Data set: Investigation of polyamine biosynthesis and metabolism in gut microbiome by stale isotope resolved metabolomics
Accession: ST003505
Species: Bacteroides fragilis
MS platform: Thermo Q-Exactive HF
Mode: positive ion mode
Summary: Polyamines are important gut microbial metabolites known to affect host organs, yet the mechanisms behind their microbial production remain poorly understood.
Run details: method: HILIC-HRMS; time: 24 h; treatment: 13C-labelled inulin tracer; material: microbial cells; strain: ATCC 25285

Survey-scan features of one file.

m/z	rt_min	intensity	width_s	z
393.223	2.13	4.9e5	8	-
331.197	2.13	4.9e5	9	-
318.202	2.13	4.8e5	8	-
582.286	2.13	4.7e5	11	1
411.260	2.13	4.6e5	12	-
360.193	2.13	4.5e5	12	-
554.294	2.13	4.5e5	8	-
525.339	2.13	4.3e5	9	-
174.112	2.13	4.2e5	11	-
440.250	2.13	4.1e5	9	-
394.197	2.13	4.1e5	6	-
556.309	2.13	4.0e5	9	-
371.192	2.13	3.9e5	7	-
387.187	2.13	3.9e5	9	-
234.134	2.13	3.9e5	10	-
294.145	2.13	3.9e5	8	-
674.350	2.13	3.8e5	9	1
239.114	2.13	3.8e5	10	-
569.293	2.13	3.7e5	9	-
306.166	2.13	3.6e5	9	-
362.192	2.13	3.6e5	9	-
331.160	2.13	3.5e5	9	-
237.123	2.13	3.4e5	7	-
262.140	2.13	3.3e5	9	-
526.262	2.13	3.3e5	9	-
388.182	2.13	3.2e5	8	-
514.287	2.13	3.2e5	9	-
458.224	2.13	3.1e5	7	-
402.234	2.13	3.1e5	9	-
267.134	2.13	3.0e5	12	-
183.113	2.13	3.0e5	20	-
232.118	2.13	2.9e5	10	-
340.186	2.13	2.9e5	10	-
529.298	2.13	2.9e5	6	-
326.171	2.13	2.9e5	12	-
312.191	2.13	2.8e5	9	-
265.154	2.13	2.8e5	9	-
524.246	2.13	2.6e5	9	-
472.203	2.13	2.6e5	7	-
197.092	2.13	2.6e5	29	-
273.144	2.13	2.6e5	9	-
202.090	2.13	2.6e5	16	-
417.197	2.13	2.5e5	9	-
486.255	2.13	2.5e5	6	-
391.207	2.13	2.5e5	6	-
358.143	2.13	2.5e5	6	-
543.277	2.13	2.4e5	6	-
294.154	2.14	2.8e6	10	1
175.108	2.14	2.8e6	14	1
343.197	2.14	2.1e6	8	1
304.150	2.14	2.1e6	9	1
286.139	2.14	1.9e6	15	-
414.234	2.14	1.6e6	9	1
318.166	2.14	1.6e6	9	1
385.244	2.14	1.6e6	7	-
348.176	2.14	1.5e6	8	1
455.211	2.14	1.3e6	9	1
485.235	2.14	1.3e6	9	1
329.182	2.14	1.3e6	8	-
334.160	2.14	1.3e6	8	1
330.165	2.14	1.2e6	9	-
328.139	2.14	1.2e6	10	1
475.222	2.14	1.2e6	8	1
317.181	2.14	1.1e6	8	-
444.245	2.14	1.1e6	8	-
302.171	2.14	1.1e6	9	-
277.118	2.14	1.1e6	9	-
421.207	2.14	1.1e6	8	1
326.182	2.14	1.1e6	8	-
232.129	2.14	1.1e6	12	-
347.192	2.14	1.0e6	7	-
300.155	2.14	9.7e5	9	-
530.297	2.14	9.6e5	9	1
343.161	2.14	9.3e5	9	-
316.188	2.14	8.7e5	8	-
469.240	2.14	8.6e5	7	-
389.202	2.14	8.3e5	7	-
282.134	2.14	8.0e5	8	-
359.192	2.14	8.0e5	8	-
357.176	2.14	7.9e5	9	-
274.139	2.14	7.9e5	9	-
372.188	2.14	7.7e5	8	-
361.171	2.14	7.5e5	10	-
344.228	2.14	7.4e5	7	-
304.186	2.14	7.4e5	8	-
373.171	2.14	7.3e5	10	-
267.108	2.14	7.2e5	21	-
361.207	2.14	7.0e5	7	-
488.233	2.14	7.0e5	8	1
302.207	2.14	6.9e5	9	-
501.267	2.14	6.9e5	7	-
375.223	2.14	6.6e5	9	-
204.123	2.14	6.5e5	10	-
378.202	2.14	6.5e5	9	-
387.223	2.14	6.3e5	8	-
346.197	2.14	6.2e5	9	-
428.249	2.14	5.9e5	9	-
290.134	2.14	5.9e5	13	-
374.688	2.14	5.8e5	5	-
397.207	2.14	5.8e5	9	-
213.087	2.14	5.7e5	19	-
220.118	2.14	5.6e5	12	-
326.207	2.14	5.3e5	7	-
373.208	2.14	5.3e5	9	-
242.113	2.14	5.2e5	16	-
259.129	2.14	5.2e5	9	-
360.189	2.14	5.2e5	7	-
389.239	2.14	5.2e5	8	-
314.171	2.14	5.1e5	7	-
563.261	2.14	5.1e5	9	-
508.252	2.14	5.0e5	9	-
432.209	2.14	4.9e5	10	-
347.156	2.14	4.8e5	9	-
491.250	2.14	4.8e5	7	-
430.229	2.14	4.8e5	7	-
446.260	2.14	4.7e5	7	-
604.297	2.14	4.7e5	8	-
395.203	2.14	4.7e5	6	-
381.187	2.14	4.6e5	7	-
542.257	2.14	4.6e5	10	-
576.303	2.14	4.5e5	8	2
238.107	2.14	4.5e5	9	-
417.233	2.14	4.4e5	7	-
358.161	2.14	4.4e5	9	-
527.283	2.14	4.3e5	9	-
403.218	2.14	4.2e5	9	-
447.245	2.14	4.1e5	6	-
401.202	2.14	3.9e5	8	-
511.250	2.14	3.9e5	8	-
430.193	2.14	3.9e5	8	-
446.225	2.14	3.8e5	9	-
398.202	2.14	3.6e5	10	-
700.350	2.14	3.6e5	8	-
368.229	2.14	3.6e5	9	-
288.155	2.14	3.6e5	10	-
276.144	2.14	3.5e5	9	-
570.289	2.14	3.5e5	7	-
587.263	2.14	3.5e5	9	-
330.202	2.14	3.3e5	10	-
379.206	2.14	3.3e5	8	-
441.234	2.14	3.3e5	9	-
391.182	2.14	3.3e5	9	-
403.255	2.14	3.2e5	10	-
562.290	2.14	3.2e5	9	-
730.359	2.14	3.2e5	5	-
442.266	2.14	3.1e5	9	-
511.287	2.14	3.1e5	7	-
412.218	2.14	3.1e5	9	-
426.201	2.14	3.0e5	10	-
372.176	2.14	3.0e5	11	-
440.213	2.14	3.0e5	9	-
267.145	2.14	3.0e5	9	-
317.134	2.14	3.0e5	10	-
568.272	2.14	3.0e5	9	-
342.177	2.14	2.9e5	11	-
345.176	2.14	2.9e5	10	-
275.160	2.14	2.9e5	5	-
499.214	2.14	2.8e5	6	-
348.675	2.14	2.8e5	12	-
486.292	2.14	2.7e5	7	-
383.228	2.14	2.7e5	7	-
446.243	2.14	2.7e5	10	-
522.219	2.14	2.7e5	6	-
228.116	2.14	2.6e5	12	-
319.160	2.14	2.6e5	13	-
488.271	2.14	2.6e5	6	-
258.145	2.14	2.5e5	9	-
408.197	2.14	2.5e5	6	-
342.202	2.14	2.5e5	5	-
442.229	2.14	2.5e5	5	-
374.228	2.14	2.5e5	7	-
325.148	2.14	2.4e5	9	-
261.090	2.15	8.9e5	7	-
332.658	2.15	8.1e5	10	2
544.772	2.15	5.9e5	8	2
414.198	2.15	5.9e5	9	-
504.262	2.15	5.9e5	11	2
525.266	2.15	5.1e5	7	-
497.271	2.15	4.7e5	7	-
340.198	2.15	3.6e5	7	-
208.064	2.15	3.6e5	19	-
612.299	2.15	3.3e5	10	-
364.187	2.15	3.2e5	14	-
571.252	2.15	3.2e5	9	-
582.324	2.15	3.1e5	10	-
333.176	2.15	3.0e5	10	-
643.359	2.15	3.0e5	10	-
499.252	2.15	2.8e5	8	-
312.111	2.15	2.7e5	12	-
302.134	2.15	2.7e5	16	-
433.265	2.15	2.6e5	8	-
553.262	2.15	2.5e5	6	-
338.180	2.15	2.5e5	12	-
289.150	2.15	2.4e5	12	-
279.134	2.16	1.4e6	13	-
371.229	2.16	3.0e5	14	-
316.129	2.16	3.0e5	8	-
269.124	2.16	2.7e5	23	-
427.252	2.16	2.6e5	29	-
474.254	2.16	2.4e5	7	-
428.213	2.16	2.4e5	10	-
281.113	2.17	4.1e5	13	-
272.124	2.17	2.8e5	18	-
376.171	2.17	2.4e5	10	-
337.679	2.18	5.2e5	10	-
263.173	2.18	4.4e5	13	-
293.113	2.18	3.9e5	14	-
223.625	2.18	3.0e5	13	-
201.087	2.19	2.7e6	17	-
231.097	2.19	1.1e6	18	-
575.281	2.19	4.4e5	9	-
231.117	2.19	3.8e5	19	-
629.342	2.19	2.8e5	11	-
287.143	2.19	2.5e5	12	-
320.145	2.19	2.5e5	10	-
280.139	2.21	8.6e5	20	-
233.113	2.23	1.0e6	18	-
248.124	2.24	5.0e5	18	-
276.119	2.24	4.5e5	23	-
261.191	2.24	2.4e5	16	-
221.113	2.25	2.5e5	13	-
191.102	2.26	5.2e5	19	-
209.092	2.26	3.9e5	15	-
211.144	2.27	3.0e6	12	1
228.196	2.27	2.6e6	27	-
144.065	2.27	1.8e6	16	-
161.092	2.27	1.7e6	16	-
149.023	2.27	1.6e6	19	-
217.082	2.27	1.5e6	15	-
357.336	2.27	9.9e5	20	1
227.139	2.27	9.0e5	15	-
177.087	2.27	8.2e5	18	-
194.048	2.27	6.1e5	15	-
159.076	2.27	5.9e5	18	-
132.066	2.27	5.9e5	18	-
260.124	2.27	5.6e5	21	-
227.113	2.27	5.4e5	23	-
498.803	2.27	4.6e5	20	-
158.081	2.27	4.6e5	26	-
360.319	2.27	4.5e5	18	-
265.196	2.27	4.4e5	35	-
242.150	2.27	4.2e5	10	-
218.113	2.27	4.2e5	19	-
226.118	2.27	4.2e5	22	-
171.076	2.27	3.9e5	16	-
313.273	2.27	3.7e5	16	-
207.097	2.27	3.4e5	17	-
160.097	2.27	3.3e5	30	-
244.093	2.27	3.2e5	18	-
274.092	2.27	3.1e5	19	-
626.307	2.27	2.7e5	7	-
277.656	2.27	2.5e5	11	-
331.284	2.28	2.6e6	16	1
195.113	2.28	9.8e5	60	-
170.117	2.28	7.1e5	26	-
281.138	2.28	4.1e5	13	-
229.064	2.28	3.6e5	14	-
229.040	2.28	3.4e5	10	-
518.275	2.28	3.2e5	13	-
120.066	2.28	3.0e5	25	-
153.091	2.28	2.7e5	20	-
135.080	2.28	2.5e5	15	-
245.095	2.28	2.5e5	11	-
199.054	2.28	2.4e5	4	-
172.133	2.29	2.0e6	23	1
229.100	2.29	1.0e6	19	-
362.758	2.29	4.5e5	49	-
347.290	2.29	3.2e5	24	-
234.108	2.29	2.6e5	9	-
197.128	2.30	2.1e6	20	1
259.092	2.30	2.0e6	12	1
162.076	2.30	1.7e6	17	-
124.039	2.30	1.0e6	11	-
172.060	2.30	3.8e5	20	-
124.087	2.30	3.4e5	14	-
216.098	2.30	2.7e5	11	-
172.006	2.30	2.6e5	13	-
192.159	2.30	2.4e5	9	-
84.045	2.31	8.7e5	15	-
187.071	2.31	6.6e5	19	-
262.118	2.31	5.3e5	19	-
205.086	2.31	4.6e5	19	-
473.264	2.32	1.4e6	19	1
147.076	2.32	1.4e6	21	-
168.077	2.32	1.1e6	14	-
203.102	2.32	1.0e6	21	-
556.529	2.32	8.8e5	39	-
256.850	2.32	6.9e5	20	-
468.441	2.32	5.7e5	16	-
304.870	2.32	5.5e5	8	-
425.774	2.32	5.5e5	6	-
192.086	2.32	5.0e5	19	-
411.321	2.32	4.4e5	13	-
204.098	2.32	4.3e5	19	-
276.134	2.32	3.2e5	14	-
102.055	2.32	3.0e5	18	-
420.276	2.32	2.8e5	15	-
200.164	2.32	2.7e5	12	-
174.076	2.32	2.5e5	25	-
104.071	2.33	3.0e6	9	-
359.315	2.33	2.2e6	17	-
219.097	2.33	1.4e6	25	-
226.180	2.33	1.4e6	27	-
175.071	2.33	1.0e6	21	-
211.108	2.33	1.0e6	14	-
349.314	2.33	8.5e5	11	-
228.134	2.33	7.5e5	11	-
184.072	2.33	5.4e5	19	-
186.087	2.33	4.8e5	21	-
201.123	2.33	4.6e5	9	-
280.185	2.33	4.2e5	10	-
188.111	2.33	4.1e5	14	-
281.267	2.33	3.8e5	18	-
363.488	2.33	3.8e5	13	-
218.121	2.33	3.8e5	21	-
334.479	2.33	3.4e5	8	-
225.098	2.33	3.1e5	24	-
181.097	2.33	3.0e5	55	-
139.086	2.33	3.0e5	22	-
170.100	2.33	2.9e5	20	-
204.087	2.33	2.7e5	24	-
261.123	2.34	1.7e6	23	-
131.053	2.34	1.4e6	15	-
134.027	2.34	1.0e6	13	-
467.384	2.34	4.9e5	15	1
333.205	2.34	4.3e5	24	-
114.055	2.34	2.8e5	19	-
389.922	2.34	2.6e5	19	-
499.305	2.34	2.4e5	20	-
230.048	2.35	2.4e6	13	1
680.479	2.35	1.8e6	33	1
236.122	2.35	1.7e6	13	-
171.113	2.35	1.4e6	27	1
300.700	2.35	7.9e5	28	-
324.217	2.35	7.3e5	24	-
257.266	2.35	7.0e5	37	-
663.452	2.35	4.8e5	32	1
252.165	2.35	4.8e5	13	-
229.199	2.35	4.1e5	24	-
353.266	2.35	4.0e5	13	-
146.081	2.35	3.9e5	24	-
548.300	2.35	3.8e5	18	-
209.153	2.35	3.6e5	21	-
558.536	2.35	3.3e5	38	-
256.209	2.35	3.3e5	29	-
341.305	2.35	3.1e5	20	-
351.243	2.35	3.0e5	21	-
224.058	2.35	2.8e5	16	-
372.220	2.35	2.8e5	10	-
684.202	2.35	2.8e5	24	1
627.327	2.35	2.5e5	9	-
610.183	2.35	2.4e5	24	-
286.274	2.36	1.9e6	37	-
280.263	2.36	1.9e6	31	-
440.409	2.36	1.0e6	24	1
285.298	2.36	7.2e5	41	-
114.092	2.36	6.3e5	24	-
206.102	2.36	4.7e5	22	-
141.066	2.36	3.7e5	19	-
156.138	2.36	3.2e5	26	-
313.397	2.36	3.2e5	24	-
521.991	2.36	3.2e5	2	-
418.388	2.36	3.0e5	34	-
257.185	2.36	2.9e5	28	-
301.321	2.36	2.9e5	22	-
300.289	2.36	2.9e5	25	-
555.363	2.36	2.8e5	16	-
325.321	2.36	2.8e5	32	-
319.335	2.36	2.5e5	24	-
337.329	2.36	2.5e5	12	-
190.071	2.38	3.3e5	27	-
315.203	2.38	3.1e5	12	-
293.190	2.38	2.7e5	9	-
329.352	2.38	2.6e5	8	-
237.134	2.39	2.2e6	13	1
189.087	2.39	1.4e6	24	-
148.097	2.39	1.0e6	17	-
314.305	2.39	9.1e5	31	-
299.305	2.39	6.7e5	34	-
214.126	2.39	5.9e5	21	-
128.071	2.39	5.3e5	19	-
148.060	2.39	4.8e5	26	-
362.326	2.39	4.8e5	25	-
381.297	2.39	4.7e5	18	-
200.111	2.39	4.6e5	10	-
342.263	2.39	4.4e5	26	-
287.277	2.39	4.2e5	29	-
288.280	2.39	4.1e5	31	-
168.113	2.39	3.9e5	14	-
262.127	2.39	3.6e5	19	-
433.781	2.39	3.4e5	26	-
195.076	2.39	2.8e5	9	-
460.254	2.39	2.5e5	5	-
214.119	2.40	3.2e5	26	-
328.340	2.40	2.9e5	32	-
285.134	2.40	2.6e5	10	-
120.081	2.41	3.0e6	3	-
104.071	2.41	3.0e6	3	-
242.175	2.41	5.2e5	16	-
483.646	2.41	3.5e5	36	3
